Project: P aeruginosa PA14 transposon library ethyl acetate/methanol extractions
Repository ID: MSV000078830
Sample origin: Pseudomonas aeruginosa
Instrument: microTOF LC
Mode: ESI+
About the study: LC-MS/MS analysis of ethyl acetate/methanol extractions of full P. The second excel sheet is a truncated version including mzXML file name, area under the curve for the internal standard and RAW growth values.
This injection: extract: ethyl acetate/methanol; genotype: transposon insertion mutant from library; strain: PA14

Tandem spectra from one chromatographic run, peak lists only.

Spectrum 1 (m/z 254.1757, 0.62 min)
strong (>30%): 195.115
medium (5-30%): 125.072 167.119 196.114
weak (<5%): 70.069 98.066 99.066 120.098 122.094 126.080 143.086 150.092 155.083 166.066 193.094 200.961 254.172

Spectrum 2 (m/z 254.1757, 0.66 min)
strong (>30%): 195.115
medium (5-30%): 125.073 167.123 169.136 194.126 196.121
weak (<5%): 84.087 98.063 122.090 137.059 154.076 168.118 184.966 185.999 197.122

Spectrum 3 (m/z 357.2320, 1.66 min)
strong (>30%): 147.076 244.130
medium (5-30%): 70.065 84.043 101.068 130.055 149.079 183.150 184.160 185.104 189.080 195.078 196.130 199.113 205.103 211.144 227.102 228.116 245.120
weak (<5%): 244.918 282.996

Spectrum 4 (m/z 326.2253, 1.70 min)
strong (>30%): 213.125
medium (5-30%): 97.065 116.068 138.105 165.082 175.123 183.154 195.140 214.128 229.146 244.126 271.031
weak (<5%): 69.074

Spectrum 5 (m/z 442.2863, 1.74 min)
strong (>30%): 230.114
medium (5-30%): 70.068 130.047 142.104 145.067 147.085 152.121 171.114 185.170 186.170 197.140 200.131 213.098 228.105 231.118 234.110 239.143 244.129 261.999 314.092 328.180 331.166

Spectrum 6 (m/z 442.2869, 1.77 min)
strong (>30%): 230.114
medium (5-30%): 86.097 133.059 147.078 152.066 169.136 185.165 207.116 213.093 215.130 227.108 229.152 231.113 232.121 244.133 245.124
weak (<5%): 196.067 197.139 214.096 233.138 300.169 329.169

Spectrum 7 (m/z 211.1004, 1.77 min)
strong (>30%): 168.068
medium (5-30%): 70.071 110.075 118.054 150.076 167.061 169.075 181.077 182.082 183.094 196.063 197.065
weak (<5%): 82.054 98.060 125.073 129.060 130.040 139.066 149.079 156.077 180.075 184.094

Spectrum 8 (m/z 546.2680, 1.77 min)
strong (>30%): 187.105 235.096 332.145
medium (5-30%): 70.068 119.074 141.095 142.089 185.093 186.100 212.105 215.141 230.121 236.087 242.069 244.136 250.107 295.113 296.119 314.128 316.187 333.154 337.154

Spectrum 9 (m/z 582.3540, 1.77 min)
strong (>30%): 129.104 215.140 240.127 351.170
medium (5-30%): 130.113 139.083 167.086 168.038 195.078 197.131 205.112 212.106 223.070 239.054 241.137 245.083 267.146 343.242 344.235 350.182 368.203 465.252

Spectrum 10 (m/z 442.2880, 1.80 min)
strong (>30%): 230.115
medium (5-30%): 70.067 86.099 133.064 147.079 185.168 213.089 231.117 244.133
weak (<5%): 71.069 72.083 130.053 154.069 158.090 169.138 212.108 214.095 226.117 243.111 329.186

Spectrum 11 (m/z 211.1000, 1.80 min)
strong (>30%): 168.069 196.066
medium (5-30%): 110.070 156.083 169.073 183.094 184.102
weak (<5%): 70.073 93.045 111.063 140.055 155.155 190.098 192.063 197.069 204.811

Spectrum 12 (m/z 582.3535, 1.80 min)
strong (>30%): 129.104 215.139 343.233
medium (5-30%): 84.082 110.097 130.098 144.079 149.063 169.135 171.106 180.078 206.099 212.108 216.156 240.131 241.123 290.193 323.177 351.164 368.192 465.230 484.251

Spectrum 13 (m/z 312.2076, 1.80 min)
strong (>30%): 213.124
medium (5-30%): 70.063 71.064 72.083 110.075 116.067 128.071 149.063 156.077 159.094 169.148 179.118 182.125 202.065 214.134 217.107 229.127 233.100 236.133 245.157 252.077 305.103

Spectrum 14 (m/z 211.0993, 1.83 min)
strong (>30%): 168.071 183.091 196.065
medium (5-30%): 110.070 169.074 182.088 184.095 193.076 197.070
weak (<5%): 82.054 83.059 93.070 102.877 181.074 192.072

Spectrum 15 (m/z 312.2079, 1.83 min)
strong (>30%): 213.124
medium (5-30%): 70.066 83.056 98.060 169.129 173.071 212.127 214.135 218.102
weak (<5%): 87.034 110.073 116.073 147.087 207.120 222.110 225.045 235.128 249.101 254.166 280.173 285.096 310.112

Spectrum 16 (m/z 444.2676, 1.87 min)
strong (>30%): 173.133 230.115 244.132
medium (5-30%): 70.066 86.098 130.053 147.079 169.138 185.168 198.132 213.089 227.106 231.119 245.135
weak (<5%): 71.069 131.052 168.072 199.090 212.954 214.081 246.132 252.989

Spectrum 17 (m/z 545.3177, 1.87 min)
strong (>30%): 215.143 230.114
medium (5-30%): 119.084 171.115 181.100 195.084 199.105 202.125 212.107 213.090 216.143 252.105 269.124 285.159 298.175 303.169 313.156 314.154 316.188 331.165
weak (<5%): 155.089 296.122

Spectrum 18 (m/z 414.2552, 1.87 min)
strong (>30%): 147.081 244.131
medium (5-30%): 129.111 130.052 143.121 166.050 203.090 207.107 213.121 214.132 227.108 245.133 350.199
weak (<5%): 73.087 116.072 171.152 173.147 196.094 198.125 228.105 237.107 283.141

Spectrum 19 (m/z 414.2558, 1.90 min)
strong (>30%): 147.077 244.131
medium (5-30%): 70.067 130.054 143.122 148.077 213.128 214.125 227.102 245.136
weak (<5%): 84.040 86.097 116.072 157.138 168.085 169.078 200.104 211.144 314.176 338.173 357.199 362.095

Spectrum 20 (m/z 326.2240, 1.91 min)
strong (>30%): 213.123
medium (5-30%): 70.070 98.060 109.083 129.104 151.125 159.045 167.136 168.068 183.150 191.031 192.045 211.144 214.122 215.136 222.007 229.156 264.046 280.119 283.168 309.147 317.098

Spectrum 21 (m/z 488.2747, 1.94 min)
strong (>30%): 182.045 217.134 229.157 244.130 341.185
medium (5-30%): 70.062 86.097 102.057 120.076 129.062 130.047 147.078 153.066 154.045 189.141 197.130 227.106 245.125 318.131 324.169 342.185 390.200

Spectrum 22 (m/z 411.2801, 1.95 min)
strong (>30%): 213.126
medium (5-30%): 72.083 86.091 90.057 116.072 130.053 143.124 144.063 147.079 171.154 197.130 214.130 215.141 227.090 244.132 330.053 400.682
weak (<5%): 138.023 159.086 162.098 235.069 347.212

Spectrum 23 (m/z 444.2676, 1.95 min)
strong (>30%): 173.134 244.134
medium (5-30%): 70.068 86.097 87.106 115.088 130.050 147.077 148.084 152.145 168.060 186.172 205.102 227.110 229.122 230.124 231.097 239.024 282.696 303.147 382.184 440.193

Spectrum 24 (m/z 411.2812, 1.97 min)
strong (>30%): 213.126
medium (5-30%): 70.066 72.081 116.072 171.151 214.131 244.132
weak (<5%): 84.081 86.091 172.155 195.042 199.145 216.119 222.100 232.117 313.194 315.137 323.165 340.098

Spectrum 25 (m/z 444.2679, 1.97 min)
strong (>30%): 244.131
medium (5-30%): 86.096 101.106 124.077 147.083 170.123 173.138 185.156 201.129 213.119 215.135 226.117 227.103 229.117 234.054 245.117 246.118 256.069 259.097 261.122 298.151 398.223

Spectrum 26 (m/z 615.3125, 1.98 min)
strong (>30%): 247.113
medium (5-30%): 150.061 195.113 209.091 222.123 240.135 248.115 351.168 466.227
weak (<5%): 129.106 181.096 210.096 249.110 258.106 265.155 323.176 333.164 340.188 369.170 370.180 544.757 597.269

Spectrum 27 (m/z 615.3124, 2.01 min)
strong (>30%): 247.112
medium (5-30%): 129.099 150.057 181.097 209.095 222.125 240.134 248.114 341.180 351.162 358.140 369.173 466.226
weak (<5%): 84.084 223.107 230.113 286.144 323.176 333.154 370.174 376.154 597.271

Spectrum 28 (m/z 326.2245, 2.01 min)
strong (>30%): 213.124 214.128 229.158
medium (5-30%): 70.064 70.994 86.097 116.072 126.059 127.091 146.028 159.037 168.159 175.123 181.094 183.148 187.069 211.137 246.091 281.176 286.135 313.149 321.192

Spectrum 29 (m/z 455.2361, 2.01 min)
strong (>30%): 215.141
medium (5-30%): 70.069 102.050 110.077 118.088 130.047 163.114 169.139 173.054 181.097 195.080 208.107 213.103 216.138 217.123 225.130 229.105 245.102 284.144 326.024 391.208 406.148

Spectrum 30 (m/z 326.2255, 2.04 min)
strong (>30%): 213.126
medium (5-30%): 70.067 86.097 98.062 116.073 122.062 129.104 146.028 183.146 185.165 190.032 214.126 215.141 229.157 238.148 276.172
weak (<5%): 121.057 131.052 175.055 180.075 206.108 224.099

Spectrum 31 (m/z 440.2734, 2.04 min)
strong (>30%): 167.082 183.153 196.062 211.146 212.105 213.093 327.166
medium (5-30%): 98.060 115.088 155.147 171.075 184.115 195.077 198.134 229.159 230.115 264.118 308.168 325.175 326.199 328.165 381.088

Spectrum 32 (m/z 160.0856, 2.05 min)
strong (>30%): 65.040 77.046 91.066 95.054 104.050 117.061 118.065 132.046 142.066 145.059

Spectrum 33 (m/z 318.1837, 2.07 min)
strong (>30%): 244.169 300.169
medium (5-30%): 70.070 120.080 125.073 130.068 136.079 151.077 153.103 160.082 181.094 212.117 215.136 217.136 227.120 228.125 245.159 254.197 270.160 282.153 298.152 301.172

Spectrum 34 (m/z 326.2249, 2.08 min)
strong (>30%): 70.066 183.154 213.125
medium (5-30%): 88.042 98.062 116.073 137.014 156.006 165.066 172.043 180.041 180.105 181.108 184.152 185.167 190.031 191.045 211.144 214.123 215.143 227.182 276.174

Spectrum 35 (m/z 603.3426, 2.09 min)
strong (>30%): 244.131
medium (5-30%): 136.076 147.077 169.134 197.130 227.106 245.134 261.123 407.198
weak (<5%): 226.122 233.128 294.148 314.173 315.194 342.182 360.184 361.197 408.207 457.241 496.232 504.254 505.250

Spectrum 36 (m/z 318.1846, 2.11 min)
strong (>30%): 227.123 300.172
medium (5-30%): 84.082 102.050 102.092 115.038 120.085 125.072 129.105 130.069 135.094 137.059 147.114 153.100 181.100 182.094 203.110 217.139 228.113 244.169 255.112 301.176

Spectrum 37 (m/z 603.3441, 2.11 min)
strong (>30%): 244.131
medium (5-30%): 136.075 147.078 169.135 197.131 227.104 233.130 245.136 360.193 407.191 504.248
weak (<5%): 70.068 130.050 261.128 326.178 342.177 361.189 408.195 457.241 489.236

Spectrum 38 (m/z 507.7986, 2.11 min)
strong (>30%): 217.120 266.125 314.173 363.178
medium (5-30%): 110.072 155.095 191.087 199.105 208.107 213.124 235.116 263.135 267.126 315.178 337.195 345.168 346.154 351.202 390.704 446.214 474.211 476.276

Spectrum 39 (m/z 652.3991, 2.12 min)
strong (>30%): 314.175
medium (5-30%): 181.101 208.110 209.095 211.145 217.120 226.120 276.174 315.176 321.193 322.179 339.204 634.355
weak (<5%): 84.046 180.110 198.123 218.119 296.161 419.230 427.256 436.253 635.360

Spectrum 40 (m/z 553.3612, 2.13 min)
strong (>30%): 244.131
medium (5-30%): 70.070 147.076 169.132 183.152 211.143 212.103 229.151 241.088 245.136 343.198
weak (<5%): 101.074 126.052 195.078 227.102 247.133 310.229 327.158 432.166 440.256 442.215 463.234

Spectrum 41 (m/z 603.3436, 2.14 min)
strong (>30%): 244.130
medium (5-30%): 136.077 147.079 169.134 197.129 227.105 233.131 245.131 261.124 360.194 407.195
weak (<5%): 70.066 148.081 198.130 342.177 361.196 457.242 504.240 505.247

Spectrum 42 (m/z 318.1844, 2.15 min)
strong (>30%): 70.068 84.081 227.121 244.168 300.173
medium (5-30%): 95.048 120.087 123.116 124.078 125.069 136.080 147.112 153.104 181.100 187.138 199.123 203.115 206.068 241.132 254.128 255.114 301.176

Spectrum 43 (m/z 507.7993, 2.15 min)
strong (>30%): 217.121 266.129 314.175
medium (5-30%): 70.067 110.073 181.096 183.150 191.084 208.109 213.124 237.118 246.123 286.139 315.181 328.193 345.166 346.152 363.180 446.214 474.212 475.211 476.251

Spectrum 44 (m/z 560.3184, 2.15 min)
strong (>30%): 217.121 231.099
medium (5-30%): 70.068 203.104 218.122
weak (<5%): 140.074 158.083 168.070 199.108 212.099 232.103 245.115 330.212 344.180

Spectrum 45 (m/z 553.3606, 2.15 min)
strong (>30%): 244.131
medium (5-30%): 136.076 147.076 183.149 201.124 211.143 212.105 229.154 245.131 327.171 343.199
weak (<5%): 70.064 138.076 167.081 169.134 197.136 213.100 227.101 292.206 325.189 407.255 442.269

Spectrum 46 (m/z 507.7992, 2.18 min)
strong (>30%): 217.120 266.126 314.172 363.181
medium (5-30%): 110.074 181.095 208.111 209.093 218.127 235.121 237.121 315.176 318.160 328.693 345.167 346.157 347.159 364.187 446.223 473.232 474.211 491.231

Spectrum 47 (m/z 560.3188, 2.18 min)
strong (>30%): 203.105 217.120 231.098
medium (5-30%): 70.066 140.074 141.104 168.064 169.098 199.114 204.106 218.130 245.119 246.125 263.136 330.199 345.184
weak (<5%): 86.098 185.096 211.144 229.167 232.104 312.184

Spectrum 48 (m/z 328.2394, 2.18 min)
strong (>30%): 70.069 183.149 215.140 229.158
medium (5-30%): 115.088 116.070 130.091 146.039 180.112 185.076 191.079 195.078 197.123 208.112 211.141 213.125 216.141 226.146 230.167 243.012 253.161 321.182

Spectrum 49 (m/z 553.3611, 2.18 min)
strong (>30%): 211.145 244.132
medium (5-30%): 86.098 147.079 169.136 183.150 212.106 227.105 229.154 245.136 310.215
weak (<5%): 184.157 246.132 248.126 282.221 298.196 312.688 327.176 343.197 344.202 440.253

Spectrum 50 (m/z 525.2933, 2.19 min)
strong (>30%): 244.132
medium (5-30%): 147.077 226.120 227.104 245.132 314.173
weak (<5%): 70.067 120.082 197.125 198.135 199.069 213.094 246.142 247.133 301.153 302.316 350.188 356.112 357.357 405.148 444.201 523.207

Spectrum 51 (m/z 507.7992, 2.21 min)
strong (>30%): 217.118 266.126 314.173 345.166 363.180
medium (5-30%): 70.066 110.071 152.114 155.100 199.109 208.114 213.123 300.139 302.167 315.166 342.187 346.160 399.721 473.228 474.216 476.262 491.231

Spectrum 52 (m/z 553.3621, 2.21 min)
strong (>30%): 211.146 244.132
medium (5-30%): 147.077 183.150 212.146 227.105 245.135 310.213
weak (<5%): 86.097 130.052 169.132 197.129 226.117 229.154 230.154 292.203 343.198 440.251

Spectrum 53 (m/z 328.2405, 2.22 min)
strong (>30%): 215.141 229.159
medium (5-30%): 70.065 86.097 94.068 98.060 172.046 183.151 184.152 190.037 216.143 217.136 230.163 276.186 322.166
weak (<5%): 72.077 120.085 141.103 193.116 199.105 213.126 321.198

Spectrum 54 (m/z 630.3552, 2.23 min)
strong (>30%): 244.132
medium (5-30%): 70.067 130.049 147.078 222.127 227.103 240.134 245.136 246.142 337.186 369.193 387.205 391.203 484.254 485.252
weak (<5%): 120.088 129.108 217.120 231.143 309.192 359.204 392.194

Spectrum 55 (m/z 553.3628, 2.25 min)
strong (>30%): 244.132
medium (5-30%): 147.078 183.151 211.147 227.104 245.134 310.216
weak (<5%): 70.067 130.052 169.134 197.128 212.148 292.205 343.197

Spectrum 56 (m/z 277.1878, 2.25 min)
strong (>30%): 70.068 169.133 183.148 211.146 244.130
medium (5-30%): 84.045 86.096 96.045 98.059 130.050 137.073 142.112 147.074 165.144 170.136 181.098 184.144 194.127 197.122 212.146 227.103 264.217

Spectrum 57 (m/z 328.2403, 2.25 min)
strong (>30%): 215.140
medium (5-30%): 86.098 148.100 166.124 168.151 183.151 199.101 216.144 217.142 223.109 229.159 233.090 322.181 323.177
weak (<5%): 83.061 120.021 131.988 137.074 169.136 208.117 240.130 263.123

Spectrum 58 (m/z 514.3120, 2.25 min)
strong (>30%): 155.081 284.126 415.216
medium (5-30%): 70.068 127.085 132.101 159.075 169.136 187.073 197.129 229.159 243.137 244.139 254.150 256.130 285.134 302.137 318.170 355.194 397.213 401.197 416.221

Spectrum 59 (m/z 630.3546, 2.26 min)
strong (>30%): 244.130
medium (5-30%): 129.102 222.125 227.100 240.132 245.128 247.133 359.215 369.194 387.206 388.202 391.194 392.197 415.225 419.187
weak (<5%): 120.085 134.956 147.077 217.121 253.152 329.186 463.180

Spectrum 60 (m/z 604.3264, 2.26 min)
strong (>30%): 136.077 169.134 197.130 227.104 233.129 261.124 326.173 360.190 489.236 490.243
medium (5-30%): 198.131 201.125 226.115 228.111 244.135 245.122 262.128 298.177 315.175 327.182 361.200 441.241
